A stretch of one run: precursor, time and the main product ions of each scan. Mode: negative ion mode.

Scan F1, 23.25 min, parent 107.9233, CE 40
<peaks>
99.926/100
62.141/19
68.140/16
</peaks>

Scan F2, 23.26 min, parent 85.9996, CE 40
<peaks>
86.000/100
51.437/6
65.699/6
66.685/5
</peaks>

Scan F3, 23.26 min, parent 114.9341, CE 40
<peaks>
114.934/100
97.931/31
51.970/2
</peaks>

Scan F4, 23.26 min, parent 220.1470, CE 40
<peaks>
220.147/100
205.124/29
148.053/7
205.146/1
55.044/1
55.047/1
55.039/1
55.036/1
177.130/1
105.020/1
110.057/1
</peaks>

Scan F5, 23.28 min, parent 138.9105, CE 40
<peaks>
115.921/100
138.911/58
109.025/28
50.936/11
</peaks>

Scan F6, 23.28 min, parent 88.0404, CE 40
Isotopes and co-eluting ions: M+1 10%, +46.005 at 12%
<peaks>
88.040/100
58.424/86
50.098/81
68.146/75
</peaks>

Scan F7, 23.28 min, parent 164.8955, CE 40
<peaks>
164.896/100
149.009/78
121.029/31
147.893/5
74.991/5
150.032/3
</peaks>

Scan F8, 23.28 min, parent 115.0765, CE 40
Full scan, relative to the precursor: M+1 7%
<peaks>
99.926/100
62.378/7
62.191/7
</peaks>

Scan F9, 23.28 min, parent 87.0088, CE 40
<peaks>
87.009/100
75.368/65
54.369/63
79.281/62
61.556/55
</peaks>

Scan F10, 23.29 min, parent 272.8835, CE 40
<peaks>
116.929/100
272.884/31
61.988/13
254.873/4
236.863/3
99.926/3
58.049/2
239.727/2
</peaks>

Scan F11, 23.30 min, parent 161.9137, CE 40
<peaks>
115.921/100
161.914/14
144.891/2
61.988/2
99.926/1
</peaks>

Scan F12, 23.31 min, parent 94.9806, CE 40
<peaks>
77.970/100
53.371/3
74.539/3
</peaks>

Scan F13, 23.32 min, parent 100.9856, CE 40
<peaks>
56.996/100
60.993/78
72.019/58
73.030/46
58.079/45
</peaks>

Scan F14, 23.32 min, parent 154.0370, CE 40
<peaks>
127.026/100
85.004/57
154.038/19
88.000/18
61.988/17
66.010/8
103.140/5
69.962/5
55.890/5
109.093/5
107.926/5
96.908/4
53.081/4
52.019/4
</peaks>

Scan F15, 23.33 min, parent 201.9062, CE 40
<peaks>
116.929/100
99.926/4
99.307/2
58.625/2
172.423/2
50.380/2
149.912/2
</peaks>

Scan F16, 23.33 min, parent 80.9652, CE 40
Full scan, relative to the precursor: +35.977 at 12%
<peaks>
80.965/100
78.959/7
</peaks>

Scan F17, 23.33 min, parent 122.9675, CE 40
<peaks>
78.959/100
50.264/48
62.953/46
88.386/45
53.303/44
75.577/42
63.685/41
</peaks>

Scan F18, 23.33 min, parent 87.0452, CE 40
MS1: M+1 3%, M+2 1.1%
<peaks>
87.045/100
66.171/4
63.897/3
</peaks>

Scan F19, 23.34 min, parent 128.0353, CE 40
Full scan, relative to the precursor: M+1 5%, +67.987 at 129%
<peaks>
128.036/100
</peaks>

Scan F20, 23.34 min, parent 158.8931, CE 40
<peaks>
158.893/100
115.077/8
113.097/5
141.891/5
73.029/4
140.879/3
</peaks>

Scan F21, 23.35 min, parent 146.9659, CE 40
<peaks>
61.988/100
74.708/10
116.885/8
</peaks>

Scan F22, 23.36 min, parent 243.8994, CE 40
<peaks>
61.988/100
243.899/31
197.907/22
138.019/6
93.035/6
</peaks>

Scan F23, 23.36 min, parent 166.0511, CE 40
<peaks>
166.054/100
79.957/58
80.965/4
136.053/1
</peaks>

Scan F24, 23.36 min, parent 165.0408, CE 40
<peaks>
149.010/100
121.029/47
165.041/21
74.991/10
136.053/9
147.893/6
</peaks>

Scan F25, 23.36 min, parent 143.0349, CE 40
<peaks>
71.824/100
60.101/99
68.653/97
95.106/92
53.701/87
</peaks>

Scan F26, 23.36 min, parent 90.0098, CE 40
<peaks>
90.010/100
74.665/1
86.076/1
</peaks>

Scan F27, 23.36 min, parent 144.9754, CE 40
<peaks>
89.567/100
91.791/94
66.998/85
</peaks>

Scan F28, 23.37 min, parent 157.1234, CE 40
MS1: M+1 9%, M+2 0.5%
<peaks>
91.514/100
117.928/93
52.145/86
67.707/85
62.533/81
58.678/78
56.230/70
</peaks>

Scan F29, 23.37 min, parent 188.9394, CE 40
<peaks>
188.940/100
56.996/64
59.985/14
70.926/8
112.143/8
</peaks>

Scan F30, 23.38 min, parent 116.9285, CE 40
<peaks>
100.926/100
</peaks>

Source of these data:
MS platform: Thermo Q Exactive HF-X Orbitrap
Sample: run type: pooled QC; method: negative ion data-dependent MS/MS; material: Blood (serum); chromatography: HILIC; SeQuant ZIC- pHILIC (150 x 2.1mm,5um)
Study: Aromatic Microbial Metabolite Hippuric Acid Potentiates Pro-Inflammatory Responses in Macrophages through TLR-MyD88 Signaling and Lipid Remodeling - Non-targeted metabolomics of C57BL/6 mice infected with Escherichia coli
